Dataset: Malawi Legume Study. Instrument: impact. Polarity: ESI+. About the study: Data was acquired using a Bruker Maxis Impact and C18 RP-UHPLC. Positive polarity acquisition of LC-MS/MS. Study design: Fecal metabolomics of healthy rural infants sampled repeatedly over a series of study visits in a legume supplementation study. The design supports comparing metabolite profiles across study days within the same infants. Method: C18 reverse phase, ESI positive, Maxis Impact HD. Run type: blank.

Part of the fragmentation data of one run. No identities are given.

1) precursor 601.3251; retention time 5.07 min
341.3043: 100; 583.3222: 19; 342.3073: 18; 155.0121: 11; 421.2704: 8; 584.3228: 8; 98.9815: 7; 335.0663: 6; 317.0605: 6; 343.3115: 5; 184.0713: 4; 546.3155: 4; 584.3696: 4; 334.9141: 4; 136.0757: 4; 267.2667: 4; 208.0921: 3; 565.3085: 3; 339.2764: 3; 173.0216: 3; 385.9865: 3; 157.9950: 3; 424.8031: 3; 585.3550: 3; 81.0723: 3; 501.6944: 3; 562.2856: 3; 186.1164: 3

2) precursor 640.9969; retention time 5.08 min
639.2891: 100; 237.2177: 64; 506.9756: 48; 528.2189: 47; 637.4468: 45; 382.2447: 42; 435.2122: 42; 463.8853: 42; 230.9811: 37; 611.0411: 37; 469.0941: 36; 299.0302: 34; 451.1636: 34; 495.2426: 34; 637.4005: 34; 331.2137: 33; 477.2557: 33; 305.1280: 32; 587.3440: 32; 188.0882: 30; 337.2700: 30; 520.0139: 30; 624.4921: 30; 219.2103: 29; 235.9281: 29; 251.0675: 29; 334.9998: 29; 423.0900: 29

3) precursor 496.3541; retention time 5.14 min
184.0739: 100; 124.9971: 18; 104.1067: 15; 280.0121: 14; 313.2734: 14; 384.0349: 13; 313.2039: 11; 327.2812: 10; 105.0429: 10; 138.0611: 10; 322.3423: 10; 397.1697: 10; 494.2768: 10; 314.2795: 9; 185.0757: 9; 249.1783: 9; 151.1433: 8; 394.0215: 8; 134.0086: 8; 179.9707: 8; 311.2569: 8; 493.4929: 7; 197.0805: 6; 199.0543: 6; 248.9957: 6; 255.0237: 6; 357.9530: 6; 480.1683: 6

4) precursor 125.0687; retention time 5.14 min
84.9634: 100; 107.0582: 69; 111.9948: 69; 102.9672: 65; 84.0449: 57; 83.0616: 37

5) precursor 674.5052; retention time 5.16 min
220.0349: 100; 674.5128: 100; 304.0730: 99; 286.0670: 62; 672.4254: 61; 369.3557: 39; 268.0573: 38; 117.0898: 33; 304.1026: 30; 367.6787: 30; 122.0614: 28; 397.2164: 24; 307.9500: 23; 639.2880: 23; 83.0845: 21; 179.9983: 21; 255.1364: 21; 301.1702: 21; 174.8727: 21; 588.3697: 21; 222.0338: 20; 287.0692: 20; 292.1837: 19; 362.1199: 18; 526.2517: 18; 214.1088: 17; 289.3346: 17; 657.4958: 17

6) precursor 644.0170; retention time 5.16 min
644.0144: 100; 286.9874: 12; 464.3141: 9; 432.2333: 9; 275.0753: 8; 409.1101: 8; 465.2416: 8; 317.0682: 8; 251.0804: 7; 602.0270: 7; 387.0463: 7; 641.3038: 7; 475.1175: 7; 499.3424: 7; 380.1486: 7; 449.1474: 7; 471.2183: 7; 641.0031: 7; 263.0582: 6; 169.0237: 6; 185.9455: 6; 114.0571: 6; 263.2355: 6; 335.2198: 6; 504.8500: 6; 188.0893: 5; 384.0773: 5; 583.1901: 5

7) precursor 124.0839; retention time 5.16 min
124.0862: 100; 123.0903: 15; 123.0530: 13; 124.0381: 7; 124.1476: 4

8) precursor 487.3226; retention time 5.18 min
487.3270: 100; 313.2754: 23; 176.0247: 13; 290.9079: 12; 273.1738: 11; 333.1747: 10; 167.0056: 9; 389.0361: 9; 192.9260: 8; 456.5157: 8; 135.1164: 8; 299.2589: 8; 317.9714: 8; 249.9361: 8; 400.8600: 8; 183.0783: 8; 341.1701: 8; 380.2787: 8; 110.0734: 7; 301.2620: 7; 485.3669: 7; 167.1120: 7; 424.2332: 7; 136.9268: 7; 151.1248: 7; 189.1316: 7; 337.0945: 7; 364.1868: 7

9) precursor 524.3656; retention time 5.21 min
524.3643: 100; 184.0742: 36; 104.1059: 25; 522.3624: 22; 353.3038: 19; 341.3073: 16; 175.0390: 11; 216.0925: 10; 176.9828: 9; 125.0019: 9; 163.0121: 9; 361.0619: 9; 86.0191: 8; 304.1457: 8; 390.9703: 8; 392.9382: 8; 185.9454: 7; 353.2686: 7; 216.0512: 7; 460.4819: 7; 492.8522: 7; 506.2701: 7; 250.1638: 6; 295.1930: 6; 244.1625: 6; 335.1906: 6; 340.9074: 6; 360.1567: 6

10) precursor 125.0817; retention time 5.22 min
84.9592: 100; 102.9695: 39

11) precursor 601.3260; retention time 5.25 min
341.3058: 100; 583.3242: 37; 342.3071: 29; 155.0115: 10; 335.0697: 9; 584.3161: 8; 339.2840: 7; 123.1184: 5; 341.2583: 5; 518.3168: 4; 317.0685: 4; 229.0899: 4; 97.0999: 4; 133.0874: 4; 430.7252: 4; 565.3417: 4; 589.0281: 4; 313.2769: 4; 342.2683: 4; 429.3261: 4; 95.0852: 3; 343.3153: 3; 422.2700: 3; 482.5757: 3; 564.3192: 3; 302.1918: 3; 367.2834: 3; 223.0293: 3

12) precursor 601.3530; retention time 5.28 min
341.3055: 100; 342.3104: 26; 583.3275: 20; 339.2868: 9; 155.0106: 9; 261.0431: 9; 98.9820: 8; 335.0825: 7; 565.2978: 5; 421.2651: 5; 584.3422: 5; 287.0696: 5; 317.0606: 4; 484.9936: 4; 80.0559: 4; 313.2745: 4; 213.1171: 3; 336.0883: 3; 231.9614: 3; 96.0448: 3; 429.2289: 3; 502.9452: 3; 102.0655: 3; 279.0865: 3; 538.3049: 3; 578.0733: 3; 190.1218: 3; 338.8170: 3

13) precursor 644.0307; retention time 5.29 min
286.9882: 100; 641.2849: 79; 465.2339: 78; 466.1273: 57; 442.1722: 56; 560.3356: 50; 589.9407: 50; 454.3184: 47; 559.6866: 47; 402.0859: 46; 378.1409: 44; 391.2804: 44; 437.2235: 44; 341.2779: 43; 608.3372: 43; 640.9634: 43; 478.2260: 41; 338.2681: 40; 152.0191: 38; 210.0783: 35; 323.0431: 35; 343.9762: 35; 497.6782: 35; 317.0698: 34; 450.8317: 34; 606.3388: 34; 177.1247: 32; 482.3385: 32

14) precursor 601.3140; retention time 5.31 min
341.3063: 100; 342.3066: 30; 155.0103: 21; 583.3265: 19; 565.3116: 13; 421.2666: 8; 173.0225: 7; 339.2875: 6; 584.3244: 6; 585.3342: 6; 429.3224: 5; 518.2930: 4; 267.2708: 4; 343.2950: 4; 540.7563: 4; 349.1278: 4; 422.2779: 4; 243.0280: 3; 299.2610: 3; 127.1477: 3; 175.0401: 3; 109.0257: 3; 115.0664: 3; 122.0639: 3; 208.9748: 3; 365.1370: 3; 281.2869: 3; 573.1226: 3

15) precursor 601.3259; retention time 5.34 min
341.3035: 100; 342.3052: 29; 583.3243: 16; 155.0099: 12; 421.2774: 10; 137.1321: 8; 584.3160: 8; 98.9809: 8; 565.3044: 8; 173.0243: 6; 267.2643: 6; 335.0728: 5; 343.3104: 5; 109.0180: 4; 336.0696: 4; 517.3212: 4; 341.2537: 4; 599.2355: 4; 429.3510: 3; 289.0663: 3; 339.2834: 3; 300.2572: 3; 317.0513: 3; 584.2728: 3; 261.0038: 3; 94.0625: 3; 243.0336: 3; 461.6853: 3

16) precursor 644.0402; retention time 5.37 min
465.2334: 100; 466.2409: 56; 642.3595: 43; 641.2750: 42; 602.1191: 38; 220.0489: 35; 141.0911: 31; 641.9401: 31; 136.9296: 29; 177.1145: 29; 517.4047: 29; 592.8857: 28; 282.9271: 27; 641.5042: 27; 354.1941: 26; 357.0433: 26; 142.0267: 25; 213.1520: 25; 215.8875: 25; 608.3317: 25; 98.9828: 23; 286.9700: 23; 545.3132: 23; 91.0524: 22; 274.0685: 22; 301.1030: 22; 641.3687: 22; 377.0022: 21

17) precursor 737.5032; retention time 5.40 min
737.5043: 100; 184.0748: 8; 735.4020: 6; 233.1743: 6; 575.3724: 6; 595.2935: 5; 645.3049: 5; 734.3413: 5; 140.0678: 5; 623.1483: 5; 315.8994: 4; 310.0222: 4; 491.2866: 4; 320.0063: 4; 649.4404: 4; 693.0484: 4; 436.9308: 4; 700.4264: 4; 724.0493: 4; 726.8665: 4; 365.9501: 4; 586.6332: 4; 136.0740: 3; 202.9909: 3; 281.1740: 3; 306.9428: 3; 560.3605: 3; 680.4597: 3

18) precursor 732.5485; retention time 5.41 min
233.1756: 100; 303.1356: 92; 732.5407: 88; 184.0740: 77; 175.1328: 66; 229.0759: 66; 516.1541: 58; 715.5151: 58; 394.0898: 56; 117.0875: 52; 349.1379: 52; 274.9338: 50; 364.0626: 48; 256.9589: 45; 546.5679: 45; 640.2981: 45; 242.9452: 44; 622.0582: 44; 730.3623: 44; 620.9252: 41; 353.9275: 39; 473.2554: 39; 265.1518: 38; 337.0630: 38; 629.0928: 36; 349.2634: 34; 451.2513: 34; 546.1805: 34

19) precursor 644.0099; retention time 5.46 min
644.0076: 100; 220.0375: 16; 623.2934: 12; 465.2410: 11; 465.1888: 9; 608.3511: 9; 589.8740: 8; 341.2950: 8; 587.3904: 7; 142.0142: 7; 281.0341: 7; 304.0854: 7; 348.1370: 7; 641.0053: 7; 112.1187: 6; 198.0500: 6; 200.9956: 6; 133.0852: 6; 195.0261: 6; 238.0457: 6; 453.1416: 6; 466.2423: 6; 147.1113: 6; 221.0662: 6; 299.1361: 6; 322.0135: 6; 353.3885: 6; 640.5520: 6

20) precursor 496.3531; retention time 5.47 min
184.0738: 100; 313.2714: 53; 322.3470: 51; 185.0770: 24; 494.3654: 22; 104.1059: 21; 355.3158: 19; 205.1087: 19; 457.2563: 19; 328.2209: 17; 494.3117: 17; 124.9993: 17; 336.2106: 17; 428.9860: 17; 494.2845: 17; 355.7135: 16; 457.1195: 16; 371.0381: 15; 110.0698: 14; 220.0115: 14; 191.0559: 14; 222.9758: 14; 86.0948: 13; 130.0484: 13; 340.3562: 13; 459.5579: 13; 258.1036: 13; 294.2072: 13

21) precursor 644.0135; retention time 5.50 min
644.0142: 100; 465.2397: 24; 640.9974: 19; 341.3044: 18; 274.0630: 11; 466.2341: 11; 560.3636: 11; 339.2904: 10; 221.1431: 10; 384.0797: 10; 168.0968: 9; 385.1437: 9; 558.4057: 9; 133.0854: 9; 141.0714: 9; 115.0606: 8; 188.0872: 8; 223.0946: 8; 152.0711: 8; 235.1067: 8; 258.2284: 8; 369.1841: 8; 555.3066: 8; 247.9429: 7; 538.0088: 7; 198.9655: 7; 560.3270: 7; 590.2846: 7

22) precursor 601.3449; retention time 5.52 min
341.3057: 100; 342.3098: 17; 583.3276: 16; 565.3054: 7; 335.0728: 6; 155.0074: 6; 421.2714: 6; 317.0663: 4; 584.3420: 4; 267.2715: 4; 261.0320: 3; 249.2588: 3; 173.0211: 2; 590.3444: 2; 152.0739: 2; 339.2916: 2; 83.0811: 2; 124.1167: 2; 516.3093: 2; 85.1026: 2; 429.3306: 2; 566.3123: 2; 313.2727: 2

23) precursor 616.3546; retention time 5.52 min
245.9358: 100; 540.0011: 73; 243.9406: 56; 247.9330: 55; 331.9525: 45; 287.9433: 44; 289.9417: 44; 393.9726: 44; 455.9892: 44; 475.9897: 43; 246.9235: 40; 290.9270: 33; 212.9147: 31; 477.9896: 31; 227.9278: 30; 349.9669: 30; 269.9360: 28; 351.9591: 27; 254.9294: 25; 274.9343: 25; 311.9490: 25; 265.9467: 24; 288.9333: 22; 204.9734: 21; 391.9733: 21; 411.9857: 21; 285.9541: 20; 558.0160: 20

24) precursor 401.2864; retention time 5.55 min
401.2912: 100; 81.0710: 13; 399.3105: 12; 142.0027: 10; 197.0116: 9; 247.9321: 9; 399.1597: 9; 97.9917: 8; 133.9722: 8; 212.9192: 7; 382.1143: 7; 87.0573: 7; 222.9606: 7; 288.1354: 7; 147.0802: 7; 170.9027: 7; 304.0871: 7; 348.6534: 7; 115.9670: 6; 133.9192: 6; 367.0076: 6; 398.3219: 6; 98.9874: 6; 171.0318: 6; 283.1236: 6; 160.0025: 6; 289.0255: 6; 341.1757: 6

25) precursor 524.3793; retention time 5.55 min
184.0741: 100; 104.1051: 56; 124.9987: 12; 185.0765: 12; 186.0764: 12; 385.2686: 11; 341.3138: 11; 522.3754: 9; 421.2771: 9; 258.1113: 8; 135.1230: 8; 329.2068: 8; 342.3009: 8; 435.2409: 7; 311.9481: 7; 390.1491: 7; 478.1939: 7; 244.0380: 6; 166.0709: 6; 197.9825: 6; 137.1317: 5; 244.1777: 5; 272.1728: 5; 346.8858: 5; 355.3073: 5; 138.1416: 5; 397.2722: 5; 505.8433: 5

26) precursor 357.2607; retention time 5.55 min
357.2641: 100; 227.1092: 12; 313.2097: 7; 228.9822: 7; 297.6782: 7; 260.9727: 7; 355.2563: 6; 109.1008: 6; 136.9340: 6; 344.9512: 6; 253.9342: 5; 317.7484: 5; 105.0356: 5; 323.0427: 5; 165.0679: 5; 287.1635: 5; 347.2234: 4; 271.1145: 4; 111.0790: 4; 167.0376: 4; 310.3116: 4; 355.3631: 4; 331.2159: 3; 338.6657: 3

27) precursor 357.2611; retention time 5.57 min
357.2641: 100; 163.0713: 9; 338.3449: 8; 355.2739: 7; 254.0158: 7; 207.1319: 6; 209.0929: 6; 116.0473: 6; 136.9308: 5; 317.7331: 5; 326.7245: 5; 184.0779: 5; 280.9746: 5; 341.2477: 5; 296.0130: 4; 169.0925: 4; 290.9198: 4; 341.0291: 4; 220.9290: 4; 264.8924: 4; 105.0339: 4; 312.8888: 3

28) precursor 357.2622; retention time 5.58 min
357.2579: 100; 355.2781: 15; 192.0711: 11; 293.1680: 10; 248.0404: 10; 132.9647: 10; 164.0864: 10; 106.0652: 9; 142.0773: 9; 251.0793: 9; 276.9719: 9; 149.0619: 9; 355.2434: 9; 162.0746: 8; 273.0944: 8; 288.9221: 7; 85.0213: 7; 177.0225: 7; 231.9663: 7; 130.0437: 7; 225.7490: 7; 146.0594: 6; 304.1760: 6; 229.1522: 6; 217.1262: 6; 220.9366: 6; 129.0905: 5; 223.1055: 5

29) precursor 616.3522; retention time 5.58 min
540.0080: 100; 245.9370: 97; 243.9424: 59; 475.9955: 54; 287.9516: 53; 247.9324: 52; 289.9456: 51; 212.9173: 50; 331.9502: 50; 477.9867: 48; 246.9220: 46; 393.9702: 45; 274.9327: 41; 349.9615: 41; 558.0200: 41; 329.9549: 40; 269.9347: 39; 351.9597: 36; 267.9415: 34; 311.9460: 33; 413.9768: 33; 285.9526: 33; 309.9494: 29; 290.9286: 26; 455.9963: 25; 248.9185: 24; 291.9407: 24; 333.9532: 23

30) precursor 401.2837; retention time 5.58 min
348.1245: 100; 399.3067: 96; 220.0459: 80; 133.9711: 65; 175.1523: 56; 318.2321: 56; 196.0227: 52; 239.2333: 52; 159.9965: 48; 270.1770: 48; 284.9768: 48; 383.2309: 48; 283.1665: 46; 310.0105: 46; 377.0028: 46; 260.1398: 44; 334.9726: 44; 272.9948: 43; 198.9283: 41; 331.3141: 39; 357.2213: 39; 376.2257: 39; 247.9328: 37; 115.9624: 33; 254.9286: 33; 338.0018: 33; 378.9903: 33; 216.8350: 31

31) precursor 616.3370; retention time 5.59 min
247.9317: 100; 475.9950: 96; 245.9373: 94; 540.0059: 86; 393.9700: 73; 331.9511: 54; 477.9879: 51; 413.9769: 50; 212.9143: 46; 311.9473: 45; 287.9458: 43; 265.9461: 39; 289.9431: 38; 243.9425: 38; 248.9156: 38; 351.9582: 37; 309.9545: 36; 558.0187: 33; 274.9351: 33; 227.9265: 32; 288.9323: 32; 229.9198: 31; 349.9648: 29; 373.9654: 28; 415.9731: 27; 290.9210: 25; 246.9212: 24; 269.9377: 24

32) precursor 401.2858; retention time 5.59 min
401.2909: 100; 399.3153: 17; 133.9725: 15; 261.0049: 10; 356.9624: 10; 183.2099: 9; 254.9194: 9; 366.9939: 9; 382.0081: 9; 399.2047: 9; 226.9539: 9; 302.1232: 9; 253.9953: 9; 202.0142: 8; 147.1106: 7; 164.0121: 7; 325.9801: 7; 319.1538: 7; 334.9547: 7; 178.9844: 6; 243.9351: 6; 353.9646: 6; 394.0827: 6; 397.2681: 6; 399.3576: 6; 185.0811: 6; 255.9391: 6; 275.1578: 6

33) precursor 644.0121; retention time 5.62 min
644.0104: 100; 339.2856: 19; 465.2453: 15; 232.1365: 12; 560.3358: 11; 606.2983: 11; 203.1859: 10; 274.0776: 10; 202.1074: 9; 206.1062: 9; 89.0585: 9; 223.1620: 9; 124.9402: 8; 297.2349: 8; 509.0263: 8; 513.0117: 8; 505.8551: 8; 534.7375: 8; 642.3572: 8; 94.0638: 7; 285.2839: 7; 398.2296: 7; 170.1307: 7; 175.0843: 7; 294.0882: 7; 467.2383: 7; 598.0189: 7; 123.1162: 6

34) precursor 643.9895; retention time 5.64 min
286.9880: 100; 466.2340: 76; 465.2270: 63; 561.3427: 62; 337.0832: 59; 341.3120: 58; 436.4601: 49; 587.2645: 48; 133.0888: 46; 137.1646: 43; 206.1043: 43; 206.9427: 43; 345.3078: 43; 94.0656: 42; 105.9823: 42; 560.3259: 42; 170.0779: 41; 583.3297: 39; 586.3833: 39; 334.8500: 38; 343.1043: 38; 116.9120: 37; 257.1955: 37; 274.0707: 37; 395.2881: 37; 548.8635: 37; 435.1756: 35; 448.1772: 35

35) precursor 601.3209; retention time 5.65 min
341.3061: 100; 342.3075: 21; 583.3217: 16; 339.2887: 8; 95.0849: 7; 584.3268: 6; 155.0099: 5; 421.2766: 5; 267.2705: 4; 173.0215: 3; 343.3172: 3; 422.2907: 3; 583.2770: 3; 335.0672: 3; 566.3070: 3; 546.3307: 2; 516.2979: 2; 111.0844: 2; 221.1096: 2; 271.1338: 2; 340.2867: 2; 308.0177: 2; 540.9797: 2; 561.0232: 2; 83.0853: 2; 154.0891: 2; 177.1642: 2; 528.4567: 2

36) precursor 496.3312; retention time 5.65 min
184.0724: 100; 104.1048: 28; 494.3544: 26; 185.0772: 17; 313.2786: 17; 124.9978: 12; 340.3643: 11; 322.3495: 10; 391.2307: 10; 165.0882: 10; 357.1120: 9; 180.0129: 9; 127.0126: 9; 315.7627: 9; 417.9888: 8; 437.2034: 8; 105.0326: 8; 249.1408: 8; 388.9765: 8; 136.0750: 7; 183.9994: 6; 323.3433: 6; 365.0710: 6; 420.3238: 6; 86.0975: 6; 130.0833: 6; 173.0137: 6; 222.1130: 6

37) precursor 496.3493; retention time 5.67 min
184.0738: 100; 494.3673: 17; 185.0777: 14; 104.1095: 13; 340.3779: 9; 427.9666: 8; 437.2026: 8; 124.9987: 8; 313.2832: 8; 406.2620: 8; 106.0527: 7; 298.9136: 6; 322.3468: 6; 344.6597: 6; 151.1098: 6; 448.1885: 6; 284.1807: 6; 478.3274: 6; 450.1486: 6; 86.0970: 5; 441.0094: 5; 393.2454: 5; 427.1408: 5; 137.0013: 5; 294.3287: 5; 85.0238: 5; 195.0081: 5; 424.1913: 5

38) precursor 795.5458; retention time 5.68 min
795.5449: 100; 791.5903: 8; 792.5778: 4; 437.1947: 3; 409.1124: 2; 791.4552: 2; 793.5563: 2; 126.0591: 2; 227.0045: 2; 147.0036: 2; 349.8303: 2; 668.3710: 2; 447.0356: 2; 514.7393: 2; 184.0762: 2; 619.0443: 2; 416.0181: 2; 723.9998: 2; 778.7918: 2; 169.0320: 2; 340.1838: 2; 349.2549: 2; 168.0410: 2; 329.1912: 2; 351.1522: 2; 354.8684: 2; 371.0860: 2; 552.5677: 2

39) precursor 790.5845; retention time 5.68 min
790.5861: 100; 233.1768: 47; 168.0356: 45; 186.0901: 36; 184.0753: 33; 489.8703: 32; 698.8574: 31; 261.0339: 30; 450.6521: 30; 286.9910: 30; 584.2842: 29; 786.3580: 29; 108.0611: 28; 324.1855: 28; 332.1504: 28; 296.9915: 27; 399.9720: 26; 162.0079: 25; 317.1769: 24; 599.0287: 24; 117.0966: 23; 226.2363: 23; 622.0686: 23; 713.0491: 23; 162.1075: 22; 202.9839: 21; 204.0834: 21; 322.8689: 21

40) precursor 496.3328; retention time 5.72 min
184.0735: 100; 104.1050: 33; 494.3560: 20; 313.2737: 14; 185.0756: 13; 124.9977: 8; 97.1004: 7; 170.0402: 7; 488.5847: 6; 244.9232: 6; 106.0477: 6; 314.2853: 6; 322.3489: 6; 478.3287: 6; 340.3381: 6; 353.2984: 5; 325.2774: 5; 241.1588: 5; 494.4911: 5; 331.1157: 4; 434.2857: 4; 454.4971: 4; 193.1185: 4; 206.0699: 4; 380.3008: 4; 382.9072: 4; 275.1852: 4; 354.3075: 4

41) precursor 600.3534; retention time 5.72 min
341.3059: 100; 583.3248: 19; 342.3133: 14; 155.0115: 9; 584.3345: 6; 565.3154: 5; 313.2673: 4; 339.2862: 4; 429.3135: 4; 335.0698: 3; 580.6050: 3; 421.2663: 3; 261.0322: 3; 97.1002: 3; 127.0388: 3; 546.3168: 3; 163.0023: 2; 184.0452: 2; 317.0570: 2; 455.7040: 2

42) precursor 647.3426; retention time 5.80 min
644.0115: 100; 317.0617: 85; 645.3003: 37; 207.0059: 33; 337.0982: 21; 341.3153: 21; 286.9897: 19; 645.0082: 16; 173.0239: 16; 465.2453: 15; 645.3840: 13; 318.0594: 12; 645.4259: 12; 629.3307: 12; 521.2217: 11; 644.3630: 11; 129.0872: 11; 508.4971: 10; 645.3588: 10; 174.0261: 10; 239.0491: 10; 273.0554: 10; 459.7944: 10; 532.8199: 10; 622.0463: 9; 279.8791: 9; 555.2101: 9; 643.9283: 9

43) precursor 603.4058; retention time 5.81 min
341.3062: 100; 342.3088: 31; 583.3183: 13; 603.4131: 13; 155.0107: 10; 584.3241: 6; 220.0405: 6; 343.3026: 4; 546.3271: 4; 517.3110: 4; 341.2582: 3; 190.0590: 3; 243.0293: 3; 156.0074: 3; 189.0835: 3; 600.3463: 3; 335.0956: 3; 310.9539: 3; 584.2880: 3; 85.1038: 2; 173.0219: 2; 184.0659: 2; 134.0152: 2; 421.2749: 2; 492.7867: 2; 521.1383: 2; 347.2341: 2; 422.2930: 2

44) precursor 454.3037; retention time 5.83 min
313.2739: 100; 282.2834: 29; 283.2850: 22; 215.9900: 19; 314.2769: 18; 436.2770: 17; 313.2363: 15; 371.2771: 14; 266.0688: 12; 80.9463: 10; 125.1235: 10; 225.0816: 10; 288.9462: 9; 393.2473: 9; 394.2586: 9; 309.1317: 8; 371.1765: 8; 314.2032: 8; 436.1990: 8; 99.9872: 8; 395.7151: 8; 212.1755: 7; 239.0578: 7; 326.0245: 7; 137.1311: 7; 187.0258: 7; 259.9712: 6; 439.2164: 6

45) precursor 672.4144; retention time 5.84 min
304.0780: 100; 669.3225: 53; 220.0338: 46; 286.0648: 43; 268.0562: 42; 369.3503: 17; 305.0903: 13; 670.3193: 13; 260.2528: 12; 189.1603: 10; 221.0354: 10; 269.0640: 10; 246.9993: 10; 636.3894: 9; 515.3177: 9; 204.0890: 8; 106.0500: 8; 457.0280: 8; 670.2781: 8; 563.9224: 8; 581.7985: 8; 257.2251: 7; 159.0896: 7; 177.0902: 7; 516.3225: 7; 212.9972: 7; 262.2597: 7; 493.3482: 7

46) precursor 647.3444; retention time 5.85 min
317.0621: 100; 281.0437: 47; 644.0136: 31; 127.0395: 23; 337.1075: 23; 645.3167: 21; 206.9991: 20; 644.3788: 17; 171.0063: 15; 183.0020: 13; 174.0275: 12; 225.0199: 11; 629.3264: 11; 173.0204: 11; 243.0316: 11; 286.9884: 10; 645.0211: 10; 465.2321: 10; 508.4946: 10; 443.2716: 9; 200.9265: 9; 313.2766: 9; 196.9243: 8; 341.3350: 8; 89.0532: 8; 282.7444: 8; 623.9232: 8; 644.2633: 8

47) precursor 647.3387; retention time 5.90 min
317.0646: 100; 644.0110: 35; 207.0018: 34; 281.0404: 33; 629.3302: 29; 313.2750: 28; 173.0200: 22; 645.2913: 21; 318.0688: 19; 109.0290: 18; 645.0230: 16; 465.2358: 15; 337.1072: 14; 98.9820: 13; 155.0106: 13; 140.9924: 13; 341.3038: 12; 644.3707: 12; 282.0619: 10; 145.0494: 9; 243.0432: 9; 343.6529: 9; 314.2763: 9; 286.9936: 8; 391.1287: 8; 630.3332: 7; 206.9779: 7; 248.1721: 7

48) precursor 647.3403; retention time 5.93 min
317.0640: 100; 644.0085: 37; 207.0050: 35; 98.9837: 26; 243.0231: 20; 337.1062: 19; 281.0459: 18; 171.0069: 17; 629.3308: 16; 286.9939: 14; 508.5008: 13; 645.2885: 12; 645.0076: 11; 341.3081: 10; 465.2236: 8; 173.0183: 8; 100.0462: 8; 318.0968: 8; 109.0268: 8; 169.0999: 8; 422.1657: 7; 188.0877: 7; 287.9924: 7; 117.0854: 7; 313.2767: 7; 318.0597: 6; 627.1537: 6; 145.0472: 6

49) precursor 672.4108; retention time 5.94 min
220.0371: 100; 304.0799: 88; 669.3217: 80; 670.3318: 40; 268.0572: 34; 515.3173: 28; 339.0443: 27; 286.0668: 19; 87.0423: 16; 221.0420: 15; 142.0252: 14; 246.9987: 13; 219.9942: 13; 265.0041: 13; 516.3179: 11; 637.4016: 11; 143.0178: 11; 147.1215: 11; 346.1923: 11; 362.7339: 11; 369.3477: 11; 269.0576: 10; 437.2043: 10; 670.4005: 10; 390.1962: 9; 204.0983: 9; 669.4083: 9; 340.0559: 8

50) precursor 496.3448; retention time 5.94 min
184.0726: 100; 496.3381: 73; 104.1055: 34; 494.3608: 23; 322.3481: 18; 476.3524: 11; 155.0097: 9; 86.0977: 9; 313.2754: 8; 185.0741: 6; 494.3131: 5; 340.3528: 4; 478.3241: 4; 247.0570: 4; 259.1164: 4; 260.9537: 4; 124.9947: 3; 226.9547: 3; 356.3425: 3; 477.0243: 3; 121.0997: 3; 171.8648: 3; 105.1007: 3; 477.2951: 3; 494.5487: 3; 437.2411: 3; 257.1171: 3; 83.0844: 3

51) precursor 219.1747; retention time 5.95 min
219.1723: 100; 177.0170: 16; 144.0998: 12; 150.0607: 7; 205.1432: 7; 146.1136: 6; 161.1352: 6; 134.1080: 5
